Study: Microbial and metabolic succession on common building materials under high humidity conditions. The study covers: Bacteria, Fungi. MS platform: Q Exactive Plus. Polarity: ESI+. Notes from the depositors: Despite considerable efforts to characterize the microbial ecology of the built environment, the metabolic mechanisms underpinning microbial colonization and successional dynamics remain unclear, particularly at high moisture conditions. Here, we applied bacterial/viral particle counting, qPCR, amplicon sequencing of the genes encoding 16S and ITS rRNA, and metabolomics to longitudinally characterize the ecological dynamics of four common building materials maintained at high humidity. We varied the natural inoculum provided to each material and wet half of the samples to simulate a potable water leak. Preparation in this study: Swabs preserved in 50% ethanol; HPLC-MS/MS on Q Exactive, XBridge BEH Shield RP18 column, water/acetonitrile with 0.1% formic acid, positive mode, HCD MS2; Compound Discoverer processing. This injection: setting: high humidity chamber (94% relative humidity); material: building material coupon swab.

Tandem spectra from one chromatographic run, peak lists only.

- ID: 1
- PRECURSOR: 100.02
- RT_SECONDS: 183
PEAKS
53.0401=8
55.0558=100
56.9661=7
58.0301=5
58.0665=23
59.0506=8
71.0506=5
79.0560=21
81.0716=67
82.0751=9
83.0510=54
83.0873=64

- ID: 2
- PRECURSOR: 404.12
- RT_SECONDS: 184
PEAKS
75.0278=3
149.0467=100
150.0465=26
151.0262=62
151.0446=14
152.0268=15
153.0230=5
167.0578=9
169.0366=5
360.2396=21
361.2439=17
362.2414=5

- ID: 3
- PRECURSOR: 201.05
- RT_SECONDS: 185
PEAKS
55.0558=4
56.9664=46
57.0714=15
74.0617=4
75.0278=100
81.0716=4
84.9618=6
88.0776=16
93.0384=19
95.0873=4
102.0935=4
108.0464=13
114.9499=4
130.9855=5
131.0467=3
137.9666=5
148.9965=5
175.0347=28
190.0289=4

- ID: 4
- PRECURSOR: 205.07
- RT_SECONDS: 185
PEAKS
54.0348=3
57.0714=23
67.9367=3
72.9388=4
121.0301=10
138.1492=5
141.9465=4
149.0253=100
157.0490=4
194.1357=4

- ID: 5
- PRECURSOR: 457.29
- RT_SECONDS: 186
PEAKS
75.0278=100
77.0246=4
80.9506=4
93.0383=11
117.0747=5
140.9538=19
142.9528=6
156.9492=4
158.9647=64
159.9659=17
160.9638=23
174.9601=28
175.9603=4
176.9589=13
202.9550=4
326.1546=3
328.2690=3
368.1425=25
369.1469=3
370.1435=6
386.1546=4

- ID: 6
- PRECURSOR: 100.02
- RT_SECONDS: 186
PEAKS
55.0558=100
56.9665=6
57.0349=6
58.0666=8
59.0506=12
61.0248=4
71.0507=12
72.8784=9
79.0559=13
81.0716=61
83.0510=48
83.0872=60
89.9754=6

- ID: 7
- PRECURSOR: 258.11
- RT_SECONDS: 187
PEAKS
56.9662=11
57.0714=7
62.0253=8
67.0555=7
68.0549=6
69.0463=8
71.0867=7
73.0484=14
75.0278=87
84.9614=57
92.0549=6
93.0383=14
149.0468=100
154.9102=7
167.0566=7
216.1271=7
230.2148=18

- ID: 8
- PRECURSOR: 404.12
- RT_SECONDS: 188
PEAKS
75.0276=7
149.0467=100
150.0464=30
151.0261=53
151.0427=12
152.0257=15
153.0233=8
167.0576=15
169.0371=8
360.2411=23
361.2422=25
362.2413=11

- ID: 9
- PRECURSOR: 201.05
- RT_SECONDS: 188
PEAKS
55.0557=5
56.9664=39
57.0714=21
67.0558=9
69.0715=5
71.0508=4
72.8789=4
74.0620=4
75.0278=100
81.0716=7
88.0774=22
93.0385=22
95.0872=4
102.0933=9
108.0463=24
114.9504=7
130.9857=6
137.9660=8
148.9963=7
156.9868=5
159.9473=4
175.0342=32

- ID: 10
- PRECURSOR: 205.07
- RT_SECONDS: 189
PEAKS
55.0751=4
56.9664=5
57.0714=28
65.0401=5
71.8938=4
105.0719=4
112.0944=4
121.0305=17
134.8999=4
136.9331=5
149.0254=100
161.9668=4

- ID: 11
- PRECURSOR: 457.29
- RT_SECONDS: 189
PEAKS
75.0278=100
76.0272=3
77.0070=3
80.9506=3
93.0384=15
117.0750=5
140.9538=23
142.9534=5
156.9496=11
158.9647=71
159.9662=12
160.9635=30
174.9600=28
175.9617=8
176.9590=15
324.1570=9
368.1455=18
369.1468=5
370.1414=4

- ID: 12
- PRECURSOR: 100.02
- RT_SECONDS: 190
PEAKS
55.0558=100
56.9663=5
57.0349=4
58.0300=4
58.0665=22
59.0506=12
71.0507=12
72.8776=4
79.0559=25
81.0715=47
83.0508=70
83.0873=71
